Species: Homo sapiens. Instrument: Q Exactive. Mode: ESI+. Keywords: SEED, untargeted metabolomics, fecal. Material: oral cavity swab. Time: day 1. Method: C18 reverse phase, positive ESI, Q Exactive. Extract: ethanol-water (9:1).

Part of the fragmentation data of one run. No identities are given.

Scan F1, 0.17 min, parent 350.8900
BEGIN PEAKS
59.0251 [6]
87.0442 [10]
90.9766 [100]
220.9356 [11]
282.9044 [16]
END PEAKS

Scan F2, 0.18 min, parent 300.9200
BEGIN PEAKS
70.8962 [6]
77.9391 [6]
89.0598 [100]
133.0856 [56]
177.1127 [12]
232.9290 [14]
283.1754 [36]
END PEAKS

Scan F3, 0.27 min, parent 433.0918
BEGIN PEAKS
62.9821 [1]
90.0551 [2]
104.9923 [3]
147.0029 [3]
150.9851 [1]
165.0012 [4]
177.0005 [2]
177.0136 [3]
185.0421 [5]
195.0110 [1]
203.0529 [10]
207.0250 [3]
253.0141 [1]
267.0457 [15]
268.0513 [1]
285.0427 [5]
286.0452 [1]
305.0842 [1]
313.0371 [6]
314.0397 [2]
327.0534 [1]
365.1057 [100]
366.1090 [16]
END PEAKS

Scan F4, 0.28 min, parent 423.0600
BEGIN PEAKS
80.9481 [22]
85.0286 [2]
98.9842 [1]
165.0008 [1]
167.0702 [1]
173.0296 [1]
177.0003 [1]
185.0421 [7]
203.0529 [13]
227.0911 [1]
244.0787 [2]
267.0464 [1]
303.0088 [4]
365.1058 [100]
366.1091 [15]
END PEAKS

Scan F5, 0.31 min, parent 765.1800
BEGIN PEAKS
80.9480 [6]
85.0286 [4]
127.0387 [2]
145.0496 [3]
163.0596 [1]
165.0012 [1]
185.0421 [1]
203.0523 [6]
303.0075 [6]
304.0107 [1]
313.0585 [2]
365.1057 [100]
366.1093 [13]
423.0640 [12]
END PEAKS

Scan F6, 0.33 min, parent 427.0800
BEGIN PEAKS
85.0285 [5]
98.9752 [11]
116.9859 [4]
136.0619 [5]
143.0011 [8]
158.9962 [15]
170.9966 [28]
177.0076 [10]
182.9964 [7]
185.0123 [5]
189.0068 [15]
201.0070 [23]
213.0070 [5]
219.0177 [26]
237.0285 [7]
243.0173 [21]
247.0796 [7]
248.1128 [7]
261.0280 [100]
262.0325 [9]
265.0229 [7]
273.0283 [5]
279.0384 [86]
280.0417 [6]
291.0393 [7]
307.0338 [12]
321.0494 [38]
427.0756 [12]
END PEAKS

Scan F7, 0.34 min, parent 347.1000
BEGIN PEAKS
69.0337 [1]
73.0289 [1]
85.0285 [3]
97.0283 [3]
113.0596 [1]
127.0387 [1]
129.0530 [1]
136.0618 [28]
145.0492 [1]
149.0597 [1]
155.0292 [1]
158.9967 [1]
167.0429 [4]
182.0338 [1]
183.1132 [1]
185.0918 [1]
191.0231 [1]
191.0388 [5]
200.0441 [5]
203.0523 [7]
209.0482 [1]
219.0185 [1]
231.0842 [15]
232.0885 [1]
272.0647 [3]
281.0706 [2]
315.0670 [1]
347.0951 [100]
END PEAKS

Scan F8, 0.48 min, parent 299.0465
BEGIN PEAKS
56.9653 [2]
87.0442 [3]
89.0597 [5]
99.0442 [1]
101.0597 [2]
133.0860 [2]
155.0016 [1]
161.0186 [100]
162.0218 [5]
166.0725 [5]
173.0120 [13]
191.0225 [9]
201.0089 [2]
259.0857 [2]
271.0486 [2]
283.1744 [1]
299.0457 [4]
END PEAKS

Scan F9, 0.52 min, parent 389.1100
BEGIN PEAKS
89.0597 [5]
140.0679 [12]
154.8806 [2]
155.0011 [4]
161.0183 [4]
163.0755 [3]
173.0121 [41]
174.0153 [3]
188.8938 [2]
189.0136 [3]
191.0229 [23]
192.0267 [3]
215.0534 [2]
215.0881 [3]
230.0585 [3]
255.0524 [3]
271.0492 [14]
272.0516 [10]
273.0639 [13]
290.0652 [2]
299.0461 [2]
302.9688 [2]
329.0848 [27]
389.1046 [100]
END PEAKS

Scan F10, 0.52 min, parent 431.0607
BEGIN PEAKS
84.0373 [5]
103.0391 [7]
140.0685 [66]
156.1256 [6]
161.0183 [76]
173.0120 [23]
177.0255 [5]
191.0234 [12]
194.9939 [35]
199.0939 [8]
213.0052 [13]
229.1049 [7]
257.1370 [10]
293.0301 [100]
294.0327 [10]
311.0415 [9]
315.0721 [8]
333.0222 [29]
431.0624 [43]
END PEAKS

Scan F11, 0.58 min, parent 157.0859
BEGIN PEAKS
55.0183 [8]
55.0547 [7]
56.9653 [5]
69.0338 [7]
69.0702 [36]
71.0495 [42]
75.0443 [7]
83.0493 [12]
83.0856 [7]
87.0441 [10]
93.0699 [10]
95.0492 [7]
97.0077 [17]
97.0285 [95]
97.0648 [67]
98.0318 [6]
98.0601 [10]
99.0441 [100]
100.0475 [6]
106.9920 [30]
111.0442 [16]
111.0805 [47]
115.0754 [18]
125.0025 [54]
139.0391 [8]
139.0754 [34]
140.0699 [8]
157.0839 [57]
END PEAKS

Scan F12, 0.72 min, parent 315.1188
BEGIN PEAKS
105.0335 [16]
106.0368 [1]
149.0598 [100]
150.0631 [10]
END PEAKS

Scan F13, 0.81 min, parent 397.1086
BEGIN PEAKS
140.0684 [26]
209.0784 [5]
210.0817 [9]
211.0939 [19]
397.1098 [100]
END PEAKS

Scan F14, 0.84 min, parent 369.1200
BEGIN PEAKS
87.0441 [8]
140.0682 [29]
141.8520 [6]
155.9611 [6]
160.7987 [5]
185.0421 [8]
369.1153 [100]
END PEAKS

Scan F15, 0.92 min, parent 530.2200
BEGIN PEAKS
74.0970 [5]
137.0598 [59]
140.0681 [100]
167.0702 [67]
294.6999 [5]
299.1467 [6]
387.2355 [4]
392.2136 [5]
475.1872 [5]
END PEAKS

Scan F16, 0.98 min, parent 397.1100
BEGIN PEAKS
85.8878 [5]
133.9687 [5]
140.0683 [66]
183.0996 [72]
184.1023 [7]
203.0244 [6]
209.0096 [7]
224.9694 [5]
225.1102 [6]
237.0734 [24]
238.0390 [20]
329.0209 [7]
351.1089 [25]
397.1099 [100]
END PEAKS

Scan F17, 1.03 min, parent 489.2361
BEGIN PEAKS
67.9334 [1]
76.9363 [1]
127.8697 [1]
140.0681 [7]
169.0178 [6]
187.0280 [32]
188.0314 [2]
199.0643 [6]
205.0388 [20]
206.0433 [2]
217.0754 [8]
299.0352 [1]
311.1159 [36]
312.1203 [5]
329.1268 [100]
330.1293 [16]
443.1297 [3]
END PEAKS

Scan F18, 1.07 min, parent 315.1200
BEGIN PEAKS
105.0336 [16]
149.0599 [100]
150.0632 [11]
297.1309 [1]
END PEAKS

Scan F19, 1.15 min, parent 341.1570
BEGIN PEAKS
57.9164 [3]
87.0441 [16]
97.0281 [4]
98.0381 [3]
109.0277 [3]
114.0915 [7]
140.0685 [27]
181.0835 [76]
182.0869 [29]
183.0993 [67]
200.8575 [3]
219.1239 [4]
246.0643 [4]
260.8224 [3]
323.1452 [5]
341.1572 [100]
END PEAKS

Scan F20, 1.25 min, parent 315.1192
BEGIN PEAKS
87.0441 [4]
105.0335 [17]
149.0598 [100]
150.0632 [11]
END PEAKS

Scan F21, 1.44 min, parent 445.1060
BEGIN PEAKS
91.0575 [40]
140.0690 [9]
167.0553 [11]
173.0221 [21]
174.0236 [9]
182.1939 [6]
196.8671 [6]
219.0183 [10]
225.1107 [8]
261.9166 [6]
325.0669 [7]
359.0292 [23]
399.0955 [12]
445.1081 [100]
END PEAKS

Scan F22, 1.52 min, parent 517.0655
BEGIN PEAKS
97.0286 [4]
123.0442 [9]
139.0390 [7]
203.7833 [4]
204.9799 [4]
210.9688 [8]
223.0948 [7]
264.9804 [7]
265.9855 [8]
301.2878 [5]
314.9969 [5]
316.0016 [5]
317.0111 [6]
325.0025 [8]
334.0122 [6]
343.9982 [100]
344.2156 [4]
345.0038 [35]
362.0095 [16]
363.0157 [6]
476.0335 [6]
END PEAKS

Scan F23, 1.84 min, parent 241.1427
BEGIN PEAKS
71.0495 [19]
93.0700 [16]
95.0492 [35]
95.0856 [16]
97.0649 [33]
99.0441 [100]
99.0805 [15]
107.0856 [16]
109.0649 [27]
111.0805 [41]
123.0805 [38]
125.0598 [18]
126.0550 [16]
127.0753 [17]
135.0805 [35]
137.0961 [17]
141.0908 [16]
163.0756 [27]
163.1118 [20]
165.0913 [28]
177.0912 [37]
181.0860 [54]
195.1016 [34]
205.0861 [22]
205.1221 [32]
223.0974 [20]
223.1325 [47]
241.1418 [56]
END PEAKS

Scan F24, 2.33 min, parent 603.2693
BEGIN PEAKS
181.0496 [1]
209.0477 [1]
227.0590 [20]
228.0612 [2]
245.0697 [99]
246.0730 [10]
263.0801 [44]
264.0839 [4]
268.0854 [2]
397.1561 [1]
415.1642 [100]
416.1677 [19]
END PEAKS

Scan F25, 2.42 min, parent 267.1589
BEGIN PEAKS
69.0339 [91]
85.0650 [16]
93.0699 [16]
95.0857 [15]
99.0442 [42]
105.0699 [19]
107.0857 [21]
109.0648 [18]
119.0856 [28]
121.1013 [17]
123.0806 [41]
131.0856 [22]
137.0962 [20]
147.1169 [17]
149.0963 [32]
150.0907 [17]
163.1119 [17]
165.1277 [20]
181.1222 [21]
189.1275 [28]
191.1067 [22]
204.1020 [15]
207.1382 [37]
209.1175 [42]
231.1381 [21]
249.1124 [26]
249.1484 [42]
267.1572 [100]
END PEAKS

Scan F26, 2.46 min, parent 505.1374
BEGIN PEAKS
56.9652 [1]
119.0015 [1]
149.0601 [2]
160.9902 [3]
163.0280 [5]
179.0016 [11]
197.0122 [41]
198.0158 [3]
215.0229 [11]
233.0780 [1]
241.0388 [1]
249.0431 [5]
267.0539 [76]
268.0572 [9]
285.0642 [16]
286.0678 [2]
290.0704 [1]
295.0484 [100]
296.0518 [13]
311.0795 [4]
313.0589 [10]
314.0612 [1]
336.0769 [1]
459.1331 [3]
460.1351 [1]
END PEAKS

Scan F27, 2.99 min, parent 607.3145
BEGIN PEAKS
59.0497 [2]
81.0701 [1]
83.0856 [1]
97.1012 [1]
121.1013 [1]
123.0805 [2]
125.0962 [3]
189.1119 [2]
227.1291 [2]
229.0750 [12]
241.1115 [4]
245.1378 [2]
247.0851 [4]
251.0956 [4]
259.1211 [1]
269.1060 [19]
270.1097 [2]
287.1162 [4]
333.1733 [11]
334.1753 [3]
351.1846 [15]
352.1873 [3]
369.1953 [100]
370.1986 [17]
387.2058 [31]
388.2088 [6]
410.2223 [3]
607.3113 [5]
END PEAKS

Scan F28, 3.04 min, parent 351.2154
BEGIN PEAKS
71.0496 [4]
81.0702 [6]
83.0856 [5]
85.0649 [6]
93.0700 [6]
95.0857 [9]
99.0441 [10]
99.0806 [4]
101.0598 [6]
107.0857 [7]
109.0649 [7]
111.0803 [6]
119.0857 [5]
121.1012 [4]
123.0807 [7]
125.0963 [8]
133.1011 [4]
135.0804 [5]
139.0754 [5]
149.0598 [8]
149.0965 [6]
153.0912 [5]
165.0911 [4]
175.0965 [4]
183.1017 [5]
315.1823 [6]
333.2052 [8]
351.2141 [100]
END PEAKS

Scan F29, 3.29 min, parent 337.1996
BEGIN PEAKS
71.0859 [8]
81.0702 [12]
85.0649 [8]
93.0701 [9]
95.0493 [7]
95.0858 [10]
97.0649 [6]
99.0443 [7]
99.0804 [9]
107.0857 [9]
109.0648 [8]
109.1012 [7]
111.0806 [6]
119.0855 [6]
121.1012 [8]
123.0804 [10]
125.0963 [9]
133.1015 [8]
135.0804 [6]
137.0964 [6]
149.0962 [7]
151.1116 [6]
153.0906 [7]
165.0902 [6]
301.1793 [7]
319.1904 [13]
319.2254 [8]
337.1985 [100]
END PEAKS

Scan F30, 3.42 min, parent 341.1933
BEGIN PEAKS
67.0547 [23]
71.0859 [36]
79.0544 [21]
81.0701 [34]
93.0701 [30]
95.0856 [39]
97.1014 [22]
99.0441 [28]
99.0805 [41]
107.0856 [39]
109.1013 [21]
121.1013 [29]
123.0804 [26]
125.0962 [54]
133.1013 [28]
135.0806 [28]
149.0598 [34]
149.0965 [22]
153.0911 [48]
161.0962 [41]
179.1068 [24]
189.0913 [23]
189.1122 [26]
191.1067 [34]
207.1380 [21]
289.1798 [56]
307.1906 [46]
341.1942 [100]
END PEAKS

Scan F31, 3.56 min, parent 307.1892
BEGIN PEAKS
55.0548 [6]
57.0705 [7]
67.0547 [6]
69.0703 [6]
71.0860 [9]
73.0651 [11]
81.0702 [11]
85.0651 [9]
93.0700 [8]
95.0857 [11]
97.1014 [6]
99.0443 [8]
99.0806 [8]
107.0857 [8]
109.0649 [8]
109.1012 [12]
123.0802 [8]
125.0962 [9]
127.1115 [8]
135.0807 [6]
151.1123 [6]
167.1067 [6]
179.1067 [7]
245.0707 [6]
261.1848 [8]
289.1797 [26]
290.1825 [6]
307.1878 [100]
END PEAKS

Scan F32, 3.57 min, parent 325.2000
BEGIN PEAKS
57.0704 [30]
67.0547 [29]
71.0858 [48]
81.0701 [49]
93.0700 [41]
95.0856 [60]
99.0442 [46]
99.0804 [45]
107.0855 [39]
109.1013 [67]
111.0804 [32]
119.0855 [34]
121.1011 [29]
123.0804 [43]
125.0961 [46]
133.1013 [29]
137.0962 [53]
149.0960 [39]
151.0755 [100]
153.0914 [29]
163.1119 [29]
165.0916 [35]
173.1179 [51]
179.1067 [88]
245.1539 [66]
289.1797 [81]
307.1902 [53]
325.1988 [73]
END PEAKS

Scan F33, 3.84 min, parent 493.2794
BEGIN PEAKS
69.0704 [2]
72.0811 [3]
83.0854 [2]
95.0493 [6]
105.0336 [100]
106.0370 [16]
120.0809 [6]
125.0960 [2]
149.0599 [85]
150.0633 [16]
179.0017 [5]
184.0734 [2]
197.0123 [15]
215.0232 [3]
219.1494 [2]
247.1446 [2]
267.0540 [6]
268.0576 [2]
326.1645 [2]
334.0962 [81]
335.0991 [49]
335.1673 [2]
336.0934 [15]
371.0810 [5]
372.0847 [2]
475.1070 [7]
476.1101 [5]
477.1150 [3]
END PEAKS

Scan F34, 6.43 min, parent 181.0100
BEGIN PEAKS
57.9353 [4]
82.0288 [1]
97.0761 [1]
98.9612 [9]
114.9565 [3]
115.9640 [2]
116.9720 [100]
117.9805 [6]
122.0710 [2]
123.0553 [1]
124.0869 [1]
125.9723 [5]
126.0663 [1]
132.9666 [1]
136.0871 [2]
138.1026 [3]
139.0867 [2]
139.0979 [4]
139.9879 [91]
140.0818 [5]
140.9959 [16]
141.0658 [4]
148.9618 [2]
163.0977 [1]
164.0820 [7]
END PEAKS

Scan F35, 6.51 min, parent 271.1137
BEGIN PEAKS
63.9726 [2]
64.9778 [3]
90.9764 [5]
104.0079 [3]
124.0866 [5]
135.0026 [12]
149.0712 [2]
162.9978 [19]
181.9839 [3]
184.8886 [3]
230.0894 [5]
230.1403 [63]
231.1239 [33]
262.2198 [3]
271.1151 [100]
END PEAKS

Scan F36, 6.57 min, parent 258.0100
BEGIN PEAKS
62.9823 [2]
80.9480 [3]
87.9771 [100]
90.9767 [9]
91.9224 [1]
104.0084 [74]
105.0037 [10]
105.0106 [1]
107.0602 [3]
120.9871 [2]
122.9831 [2]
124.0868 [2]
147.0141 [15]
148.0093 [3]
155.9644 [5]
174.2268 [1]
190.0200 [24]
191.0147 [1]
199.8835 [1]
217.1479 [1]
END PEAKS

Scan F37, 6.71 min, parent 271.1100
BEGIN PEAKS
60.0875 [3]
64.9777 [4]
70.9729 [3]
90.9767 [4]
104.0082 [3]
107.0455 [2]
124.0873 [5]
135.0029 [45]
148.0867 [12]
149.0714 [4]
162.9978 [32]
184.8890 [11]
190.0352 [3]
225.1100 [4]
230.1402 [100]
230.9871 [3]
231.1240 [46]
END PEAKS

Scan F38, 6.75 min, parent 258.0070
BEGIN PEAKS
62.9823 [4]
80.9479 [8]
87.9771 [100]
90.9766 [7]
104.0083 [75]
105.0038 [13]
105.0110 [2]
120.9871 [2]
147.0142 [19]
148.0093 [6]
155.9647 [5]
176.1186 [1]
190.0199 [27]
191.0154 [1]
END PEAKS

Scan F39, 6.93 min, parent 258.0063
BEGIN PEAKS
62.9822 [2]
80.9480 [14]
87.9771 [100]
90.9769 [10]
104.0083 [79]
105.0037 [13]
105.0107 [2]
107.0607 [1]
120.9872 [2]
122.9829 [1]
124.0870 [1]
147.0143 [18]
148.0093 [5]
155.9636 [3]
190.0202 [24]
END PEAKS

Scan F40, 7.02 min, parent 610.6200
BEGIN PEAKS
64.9778 [4]
80.9479 [3]
168.0610 [2]
170.0298 [4]
231.9884 [3]
281.2945 [46]
282.2781 [90]
283.2838 [5]
299.3044 [29]
302.3698 [2]
309.3258 [35]
310.2736 [4]
310.3088 [100]
311.3136 [17]
327.3373 [21]
355.0704 [3]
483.5595 [3]
554.2365 [2]
565.5660 [34]
566.5725 [16]
END PEAKS

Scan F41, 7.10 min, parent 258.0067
BEGIN PEAKS
62.9822 [2]
80.9481 [14]
87.9771 [100]
90.9767 [10]
104.0083 [73]
105.0037 [10]
107.0606 [1]
120.9874 [2]
122.9830 [2]
147.0141 [17]
148.0096 [5]
155.9647 [4]
190.0199 [27]
191.0149 [2]
END PEAKS

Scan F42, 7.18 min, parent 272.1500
BEGIN PEAKS
64.9777 [2]
87.9767 [1]
90.9766 [2]
124.0871 [2]
135.0028 [12]
148.0870 [4]
149.0710 [6]
162.9976 [12]
172.0873 [1]
184.8893 [2]
189.1128 [1]
190.0968 [2]
203.0654 [1]
204.9868 [2]
214.0975 [2]
225.1100 [1]
230.1404 [43]
231.1240 [24]
231.1439 [5]
232.0695 [13]
272.1501 [100]
END PEAKS

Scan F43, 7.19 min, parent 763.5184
BEGIN PEAKS
59.0608 [33]
60.0449 [10]
101.0710 [100]
102.0744 [3]
END PEAKS

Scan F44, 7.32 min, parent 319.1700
BEGIN PEAKS
64.9777 [4]
80.9479 [7]
82.9452 [16]
90.9769 [4]
182.8961 [2]
184.8892 [23]
213.1123 [2]
250.7292 [2]
252.8771 [2]
319.1665 [100]
END PEAKS

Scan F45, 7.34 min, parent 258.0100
BEGIN PEAKS
62.9822 [1]
80.9481 [11]
87.9771 [100]
88.9809 [1]
90.9767 [8]
104.0083 [65]
105.0037 [10]
105.0113 [1]
120.9871 [3]
124.0869 [1]
147.0141 [15]
148.0092 [4]
155.9643 [3]
190.0201 [21]
END PEAKS

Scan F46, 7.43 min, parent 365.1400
BEGIN PEAKS
64.9779 [3]
84.9821 [2]
87.9769 [2]
90.9767 [60]
91.9801 [9]
92.9808 [4]
121.8987 [2]
138.8587 [2]
158.9643 [27]
159.9675 [5]
160.9680 [4]
161.0184 [7]
162.9987 [5]
173.0162 [2]
262.7710 [2]
365.1360 [100]
END PEAKS

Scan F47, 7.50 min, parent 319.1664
BEGIN PEAKS
64.9778 [3]
80.9478 [3]
82.9450 [11]
90.9768 [6]
158.9023 [2]
184.8890 [23]
240.2614 [2]
252.8765 [4]
319.1664 [100]
END PEAKS

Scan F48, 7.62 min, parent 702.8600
BEGIN PEAKS
59.0497 [8]
73.0287 [2]
78.9485 [1]
89.0601 [2]
90.9767 [44]
97.1310 [2]
158.9639 [49]
162.9980 [2]
190.9264 [2]
226.9518 [100]
227.9557 [3]
362.9268 [11]
589.4139 [2]
603.1196 [2]
END PEAKS

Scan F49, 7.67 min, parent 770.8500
BEGIN PEAKS
90.9767 [47]
158.9642 [50]
180.0281 [2]
184.0854 [2]
226.9517 [100]
294.9397 [3]
327.7902 [2]
362.9269 [18]
430.9146 [6]
508.2529 [2]
706.3842 [2]
END PEAKS

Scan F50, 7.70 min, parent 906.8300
BEGIN PEAKS
90.9767 [35]
158.9642 [43]
226.9517 [100]
227.9548 [3]
294.9382 [3]
362.9267 [15]
363.9295 [1]
430.9138 [11]
498.9008 [1]
END PEAKS

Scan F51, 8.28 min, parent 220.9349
BEGIN PEAKS
54.9050 [1]
57.0705 [1]
58.0656 [19]
59.0496 [1]
84.9599 [2]
87.0444 [2]
90.9767 [100]
91.0542 [3]
111.9687 [3]
119.0492 [26]
123.9682 [1]
133.9744 [2]
135.0440 [3]
135.1165 [2]
137.0961 [2]
139.1452 [2]
148.9767 [2]
153.9806 [2]
157.9739 [2]
163.0388 [7]
174.9848 [2]
178.1226 [25]
END PEAKS

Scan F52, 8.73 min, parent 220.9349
BEGIN PEAKS
58.0656 [21]
59.0737 [2]
90.9767 [100]
91.0543 [3]
105.0700 [1]
111.9683 [2]
118.0493 [2]
119.0493 [23]
135.0446 [7]
135.1164 [2]
161.0963 [4]
163.0393 [10]
174.9857 [3]
178.1228 [23]
193.1580 [1]
198.9775 [2]
END PEAKS
